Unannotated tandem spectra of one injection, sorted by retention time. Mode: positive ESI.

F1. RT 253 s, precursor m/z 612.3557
86.100   85, 171.148   266, 172.154   75, 197.127   181, 199.110   190, 199.145   999, 200.144   108, 227.103   587, 229.113   92, 230.113   111, 243.156   76, 245.114   375, 247.127   79, 259.153   81, 287.148   147, 296.196   89, 298.209   203, 326.171   134, 342.181   71, 344.181   878, 345.183   178, 358.213   69, 427.268   87, 455.271   176, 486.271   97, 555.324   72, 583.325   424, 584.334   214

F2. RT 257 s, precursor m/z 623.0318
125.991   38, 289.943   47, 290.927   43, 329.962   38, 331.954   93, 351.963   75, 353.956   40, 393.971   207, 395.962   38, 413.980   115, 415.974   122, 455.988   160, 457.984   65, 475.994   187, 477.990   352, 478.990   40, 540.006   937, 541.009   119, 558.017   376, 559.024   37, 623.032   999

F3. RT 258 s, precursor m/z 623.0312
125.993   49, 289.941   55, 291.940   51, 331.954   78, 351.960   60, 353.957   48, 393.970   198, 395.967   47, 413.977   97, 415.973   142, 455.988   166, 457.983   67, 475.994   196, 477.989   379, 540.005   929, 541.010   104, 558.016   308, 559.025   43, 623.031   999

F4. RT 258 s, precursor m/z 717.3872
197.131   57, 229.156   93, 230.114   39, 244.128   44, 245.113   999, 246.115   102, 310.142   44, 326.171   39, 342.177   54, 344.181   123, 345.182   59, 356.152   37, 409.208   181, 410.205   42, 456.275   65, 480.279   76, 481.272   34, 496.316   36, 508.279   595, 509.279   189, 510.290   57, 580.363   37, 583.329   366, 584.329   227, 585.334   48, 607.351   269, 608.345   108, 682.384   46

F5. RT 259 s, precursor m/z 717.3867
169.137   41, 197.129   41, 229.155   112, 230.115   31, 245.114   999, 246.116   139, 268.198   36, 310.140   40, 342.186   54, 344.182   59, 373.178   45, 381.213   55, 409.212   289, 410.211   64, 455.272   101, 472.295   44, 480.278   109, 508.275   375, 509.277   83, 583.320   180, 584.332   96, 607.353   173, 608.344   59, 682.395   61, 683.391   34

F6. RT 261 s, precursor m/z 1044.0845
135.004   43, 141.077   52, 211.150   47, 245.112   999, 246.115   180, 248.116   32, 266.115   40, 294.148   41, 308.207   50, 333.154   36, 373.168   123, 486.256   74, 505.234   38, 535.337   40, 583.317   100, 584.350   52, 682.393   44, 795.294   43, 827.430   478, 828.433   321, 829.429   67, 865.463   33, 877.665   32, 926.496   54, 1028.971   32

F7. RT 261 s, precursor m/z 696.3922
86.090   37, 167.119   38, 197.135   51, 200.137   359, 201.147   46, 211.147   37, 215.141   37, 227.103   86, 228.135   142, 230.119   40, 245.113   999, 246.118   128, 340.161   37, 340.687   41, 342.174   117, 343.210   38, 344.188   40, 360.190   51, 409.247   42, 440.280   37, 455.262   64, 472.284   48, 555.341   42, 583.325   194, 584.324   127, 620.334   50, 622.050   40, 653.018   47

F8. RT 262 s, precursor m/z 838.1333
116.069   53, 215.142   85, 216.086   36, 245.112   999, 246.115   96, 296.201   57, 344.190   41, 361.153   35, 373.177   104, 373.238   44, 389.148   35, 426.261   39, 453.251   38, 454.245   35, 455.266   36, 583.330   303, 584.278   38, 584.322   90, 640.368   42, 653.372   180, 654.353   95, 655.354   55, 707.037   42, 795.212   36, 827.422   60, 827.500   35, 828.422   35, 834.469   40

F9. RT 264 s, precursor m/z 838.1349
86.095   33, 173.070   34, 226.122   34, 230.114   40, 231.117   35, 242.150   35, 245.113   999, 246.118   138, 266.152   32, 343.181   40, 344.186   32, 356.138   39, 367.260   31, 373.174   70, 374.166   34, 455.233   48, 486.265   48, 508.179   33, 555.327   38, 583.318   128, 584.331   85, 638.352   50, 644.026   83, 653.363   194, 654.356   113, 655.370   49, 827.430   150, 828.434   89

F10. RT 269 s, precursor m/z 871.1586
215.140   77, 227.103   168, 229.122   57, 242.149   75, 245.121   128, 342.169   67, 344.178   999, 345.182   282, 386.157   55, 425.253   56, 455.233   55, 455.265   65, 472.303   80, 496.312   77, 555.312   52, 583.323   284, 584.342   83, 636.303   57, 653.366   234, 654.363   107, 655.361   121, 814.951   57, 869.482   60

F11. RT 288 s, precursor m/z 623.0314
287.948   35, 289.946   36, 292.922   35, 329.966   35, 331.953   79, 351.961   59, 353.956   36, 393.973   169, 413.978   107, 415.971   105, 455.989   125, 456.989   43, 457.985   57, 475.994   172, 477.989   354, 540.007   901, 541.009   96, 558.017   246, 559.020   62, 623.032   999

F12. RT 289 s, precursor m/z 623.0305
287.949   36, 289.947   49, 290.927   38, 331.953   95, 351.960   74, 353.959   43, 393.970   143, 413.977   135, 415.972   98, 455.986   153, 457.985   67, 475.996   174, 477.990   354, 478.986   59, 540.006   886, 541.009   103, 558.017   273, 559.017   50, 623.033   999

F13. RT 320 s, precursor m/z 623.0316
125.990   37, 289.943   65, 292.921   38, 331.953   101, 351.958   78, 353.956   37, 373.963   41, 393.970   196, 395.963   58, 413.976   116, 415.972   117, 455.985   187, 457.983   44, 475.993   146, 477.988   403, 540.006   822, 541.005   96, 558.015   289, 559.015   54, 623.030   999

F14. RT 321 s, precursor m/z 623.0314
289.941   58, 331.953   102, 351.959   107, 352.945   43, 353.958   47, 373.966   38, 393.968   202, 395.971   39, 413.978   72, 415.971   124, 455.987   172, 457.986   48, 475.992   164, 477.988   372, 478.989   40, 540.004   873, 541.010   114, 558.016   294, 559.020   37, 623.030   999

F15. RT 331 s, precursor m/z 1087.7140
566.342   999, 567.342   414, 568.345   46, 1087.710   279

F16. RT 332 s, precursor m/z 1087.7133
173.083   38, 565.323   32, 566.344   999, 567.345   298, 568.363   55, 1087.712   333

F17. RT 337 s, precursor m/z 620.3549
269.936   42, 274.932   35, 287.947   33, 289.952   32, 290.929   36, 291.940   66, 311.951   48, 331.956   82, 351.962   52, 353.961   67, 373.968   35, 393.972   195, 395.964   30, 411.986   46, 413.974   122, 415.976   115, 455.989   155, 457.985   94, 475.992   161, 477.989   460, 540.007   999, 541.011   108, 558.021   287, 559.019   31, 602.028   32

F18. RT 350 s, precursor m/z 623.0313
125.991   49, 269.941   46, 287.945   37, 289.946   37, 329.960   37, 331.950   124, 333.949   41, 351.957   90, 353.957   50, 354.942   38, 373.963   40, 391.971   38, 393.972   222, 411.976   44, 413.974   117, 415.974   134, 455.987   155, 457.986   61, 475.993   179, 477.986   300, 478.990   71, 540.004   912, 541.008   104, 558.015   264, 559.022   61, 623.029   999

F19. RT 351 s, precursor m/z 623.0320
125.993   46, 269.935   34, 274.934   33, 287.948   43, 289.945   57, 290.931   37, 291.938   41, 331.953   105, 349.965   34, 351.958   69, 353.959   41, 393.973   150, 395.965   45, 413.979   150, 415.972   135, 455.988   184, 457.983   54, 475.995   232, 477.990   392, 478.992   57, 540.006   916, 541.010   121, 558.019   310, 559.030   34, 623.033   999

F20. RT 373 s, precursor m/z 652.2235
187.959   48, 337.104   999, 338.114   173, 538.019   47

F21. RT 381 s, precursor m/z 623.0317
287.946   44, 289.942   58, 311.948   43, 329.962   51, 331.953   112, 351.958   87, 353.957   65, 393.972   151, 395.966   76, 413.976   117, 415.973   171, 455.986   176, 457.982   47, 475.991   193, 477.990   399, 478.981   47, 540.007   999, 541.011   108, 558.016   336, 559.021   44, 623.031   910

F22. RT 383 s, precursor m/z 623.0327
269.937   52, 289.949   59, 290.925   45, 329.959   48, 331.957   76, 351.961   90, 353.958   73, 373.967   34, 393.969   203, 395.971   50, 413.979   144, 415.970   124, 455.988   151, 457.987   56, 475.994   207, 476.994   33, 477.988   337, 478.979   44, 540.006   999, 541.009   123, 558.016   294, 559.021   41, 623.031   842

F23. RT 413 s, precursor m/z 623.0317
269.938   37, 289.944   36, 290.928   37, 291.943   57, 309.951   43, 331.955   76, 351.961   89, 352.942   44, 353.956   41, 373.967   34, 393.970   160, 413.978   133, 415.971   130, 455.992   186, 456.995   39, 457.983   55, 475.993   214, 476.991   40, 477.989   388, 478.980   47, 540.006   874, 541.005   111, 558.015   255, 559.019   38, 623.031   999

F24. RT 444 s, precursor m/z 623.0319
289.945   52, 329.956   38, 331.953   99, 351.960   77, 353.955   54, 393.971   178, 413.978   152, 415.974   110, 455.987   211, 457.982   65, 475.995   176, 477.988   329, 478.988   37, 540.007   999, 541.006   116, 558.017   266, 559.021   54, 623.032   898

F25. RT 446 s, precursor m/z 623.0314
125.991   45, 204.975   37, 274.931   50, 287.949   55, 289.948   70, 290.928   46, 291.941   69, 331.954   85, 333.947   37, 351.961   72, 353.957   54, 393.971   220, 395.969   51, 413.977   137, 415.973   184, 455.986   159, 456.988   44, 457.985   65, 475.992   224, 477.990   409, 478.984   52, 540.006   869, 541.011   100, 558.017   320, 623.032   999

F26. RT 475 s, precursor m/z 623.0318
125.992   33, 287.950   37, 289.941   56, 291.938   49, 331.955   124, 333.953   71, 351.957   84, 373.968   36, 393.969   183, 395.975   35, 411.979   40, 413.976   132, 415.972   123, 416.957   35, 455.985   197, 475.991   221, 477.987   316, 478.991   51, 540.004   999, 541.011   92, 558.019   218, 559.019   42, 623.031   988

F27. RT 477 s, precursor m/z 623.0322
125.991   58, 204.976   35, 245.935   40, 289.941   60, 331.956   70, 333.953   38, 351.960   81, 353.954   50, 373.964   50, 391.971   56, 393.972   185, 395.966   40, 413.976   126, 415.973   172, 455.986   211, 457.981   59, 475.992   207, 477.988   367, 478.996   51, 540.006   796, 541.005   127, 558.016   267, 559.021   35, 623.034   999

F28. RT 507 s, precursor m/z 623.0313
269.940   39, 289.938   55, 290.926   56, 291.940   32, 329.961   47, 331.953   106, 333.944   46, 351.958   119, 371.968   31, 373.962   35, 393.970   256, 395.966   54, 413.979   138, 414.971   41, 415.974   162, 455.986   207, 457.982   95, 475.993   187, 477.988   390, 478.987   60, 494.005   33, 496.000   32, 540.005   911, 541.005   81, 558.019   285, 559.022   56, 623.033   999

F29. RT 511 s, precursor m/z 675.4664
371.974   46, 675.466   999

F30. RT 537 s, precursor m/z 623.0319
288.932   36, 289.945   41, 311.950   35, 331.955   153, 351.960   72, 353.952   54, 373.970   39, 393.970   180, 413.978   130, 415.972   149, 416.957   39, 455.988   177, 457.983   75, 475.994   202, 477.990   406, 478.985   40, 494.016   48, 496.008   35, 540.007   875, 541.004   86, 558.017   316, 559.028   69, 623.031   999

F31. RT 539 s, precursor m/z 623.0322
247.932   33, 287.944   50, 289.939   35, 290.928   33, 291.946   36, 311.946   34, 329.954   35, 331.954   117, 333.951   78, 351.962   131, 353.959   43, 373.966   39, 391.981   51, 393.970   189, 413.979   174, 415.975   115, 416.978   50, 455.989   133, 457.978   37, 475.995   203, 477.990   383, 478.988   46, 494.016   41, 540.007   999, 541.010   90, 558.018   318, 559.020   58, 623.031   815

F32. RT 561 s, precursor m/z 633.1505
167.057   43, 218.157   53, 227.049   52, 285.013   65, 301.062   42, 311.258   53, 311.296   215, 356.071   50, 357.070   75, 465.306   43, 631.421   88, 633.151   999

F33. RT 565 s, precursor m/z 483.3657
242.841   22, 483.367   999

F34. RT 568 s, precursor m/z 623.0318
274.937   35, 287.948   49, 289.942   56, 290.930   45, 291.937   36, 331.953   104, 333.947   33, 349.963   36, 351.959   67, 353.961   56, 373.965   55, 393.970   232, 395.967   52, 413.976   117, 415.971   117, 416.958   40, 455.987   170, 457.984   76, 475.990   169, 477.988   391, 478.980   55, 495.998   36, 540.006   999, 541.009   123, 558.018   335, 623.032   960

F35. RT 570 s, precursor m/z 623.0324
125.990   35, 247.933   34, 267.942   35, 274.931   35, 289.941   80, 290.927   40, 291.940   38, 309.954   42, 311.949   32, 331.954   115, 351.960   111, 352.949   44, 354.939   46, 393.971   271, 395.969   50, 413.978   136, 415.973   208, 416.974   39, 455.988   231, 457.980   63, 475.993   257, 477.992   414, 478.994   53, 540.007   999, 541.012   109, 558.020   357, 559.023   38, 623.033   924

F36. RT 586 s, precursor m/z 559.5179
135.007   44, 559.517   999

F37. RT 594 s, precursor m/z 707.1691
117.092   36, 158.962   36, 169.027   38, 171.186   38, 176.081   31, 198.872   33, 223.064   119, 225.043   39, 226.055   29, 265.141   31, 286.996   31, 299.062   37, 300.068   36, 301.055   68, 313.277   43, 356.072   80, 357.081   88, 358.071   49, 359.030   44, 360.026   51, 361.038   71, 372.104   44, 376.066   35, 431.092   42, 707.166   999

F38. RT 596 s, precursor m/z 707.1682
223.064   64, 224.060   74, 240.099   64, 247.046   58, 285.006   74, 286.012   141, 291.976   45, 299.061   112, 301.061   51, 302.052   67, 303.035   46, 341.021   51, 355.070   158, 356.073   178, 357.068   153, 358.077   45, 359.030   67, 360.032   53, 371.105   64, 373.102   49, 432.093   45, 507.112   54, 516.271   51, 707.168   999

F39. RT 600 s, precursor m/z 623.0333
274.935   39, 287.946   48, 289.943   88, 291.943   47, 331.953   102, 351.957   46, 393.968   184, 413.976   102, 415.971   123, 455.986   165, 457.979   87, 475.989   210, 477.989   361, 478.986   45, 540.004   890, 541.007   115, 558.015   257, 559.025   38, 623.030   999

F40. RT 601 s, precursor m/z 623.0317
269.939   38, 287.949   34, 289.944   51, 291.941   37, 329.957   32, 331.956   102, 333.951   34, 351.957   61, 353.956   40, 373.965   33, 391.974   35, 393.969   178, 395.971   46, 413.977   139, 415.975   93, 455.987   164, 457.985   67, 475.994   170, 477.989   376, 478.986   48, 540.006   830, 541.008   103, 558.017   305, 623.032   999

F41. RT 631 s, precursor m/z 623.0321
289.941   48, 329.958   34, 331.954   90, 351.960   70, 393.970   129, 395.968   35, 413.978   76, 415.973   90, 455.987   142, 457.983   53, 475.993   149, 477.990   334, 478.991   36, 540.006   901, 541.009   94, 558.017   263, 559.020   41, 623.032   999

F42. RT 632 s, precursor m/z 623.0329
125.990   31, 287.948   44, 289.943   57, 291.936   32, 311.948   39, 329.960   54, 331.954   98, 333.951   40, 351.961   77, 352.940   36, 353.953   66, 373.965   38, 393.971   232, 411.981   32, 413.976   106, 415.971   153, 416.964   30, 455.988   173, 457.985   60, 475.994   193, 477.988   421, 478.979   39, 540.004   999, 541.008   110, 558.016   345, 559.021   42, 623.032   854

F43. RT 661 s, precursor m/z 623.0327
287.947   39, 289.944   92, 331.953   79, 333.952   39, 351.958   70, 353.954   51, 393.969   204, 413.979   158, 415.972   146, 455.988   178, 457.982   75, 475.995   155, 477.990   340, 478.992   60, 540.007   999, 541.012   98, 558.017   307, 559.021   34, 623.031   962

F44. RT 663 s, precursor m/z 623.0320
245.936   38, 289.940   62, 290.925   53, 291.940   56, 311.947   39, 331.950   120, 333.948   41, 349.961   40, 351.958   71, 352.937   37, 353.952   66, 373.963   61, 391.975   44, 393.973   190, 413.978   118, 415.969   160, 455.985   184, 457.984   58, 475.990   234, 477.984   415, 478.973   48, 540.001   999, 541.006   142, 558.012   279, 559.009   45, 623.024   949

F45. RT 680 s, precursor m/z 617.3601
219.175   999, 240.010   322, 251.162   226, 287.171   240, 300.067   208, 336.132   265, 351.127   508, 353.134   272, 481.247   215, 539.983   294, 615.577   849

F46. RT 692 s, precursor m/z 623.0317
167.999   41, 245.929   46, 287.949   45, 289.944   43, 290.930   72, 291.940   41, 292.919   44, 311.957   45, 329.955   43, 331.951   61, 333.951   75, 351.962   252, 353.952   50, 391.971   60, 393.971   247, 411.984   41, 413.970   134, 415.969   162, 416.966   54, 455.990   157, 457.985   52, 475.989   180, 477.992   365, 537.995   38, 540.007   999, 541.017   95, 558.017   320, 623.032   773

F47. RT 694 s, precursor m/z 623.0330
125.993   54, 245.937   57, 269.936   57, 274.938   49, 287.948   81, 289.951   63, 291.938   145, 292.927   72, 309.957   58, 310.998   76, 331.950   88, 351.959   61, 353.955   53, 393.968   198, 394.966   85, 411.982   50, 413.974   133, 415.980   105, 416.959   64, 455.987   191, 475.990   182, 477.986   478, 479.010   72, 493.999   60, 540.010   827, 541.009   153, 558.012   334, 623.032   999

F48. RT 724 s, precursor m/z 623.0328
204.970   182, 211.015   185, 257.938   194, 457.988   191, 476.003   212, 477.995   378, 540.008   636, 623.028   999

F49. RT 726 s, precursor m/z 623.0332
190.969   208, 244.099   232, 248.926   257, 476.016   212, 477.983   350, 490.122   236, 540.005   999, 558.027   364, 623.037   957

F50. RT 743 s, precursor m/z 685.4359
90.975   35, 135.022   37, 203.033   39, 226.949   34, 276.034   40, 356.118   36, 685.434   999

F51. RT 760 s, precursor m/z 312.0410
90.975   60, 107.965   107, 110.056   53, 130.989   58, 153.042   45, 158.964   79, 159.094   45, 162.052   112, 172.078   46, 175.036   237, 176.066   999, 176.118   55, 177.068   96, 184.972   68, 246.103   59, 293.240   46

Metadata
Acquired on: maXis
Treatment: Leucochoic acid
Setting: bioreactor
Time: 6 h
Dataset: Bile Acid Bioreactor Samples
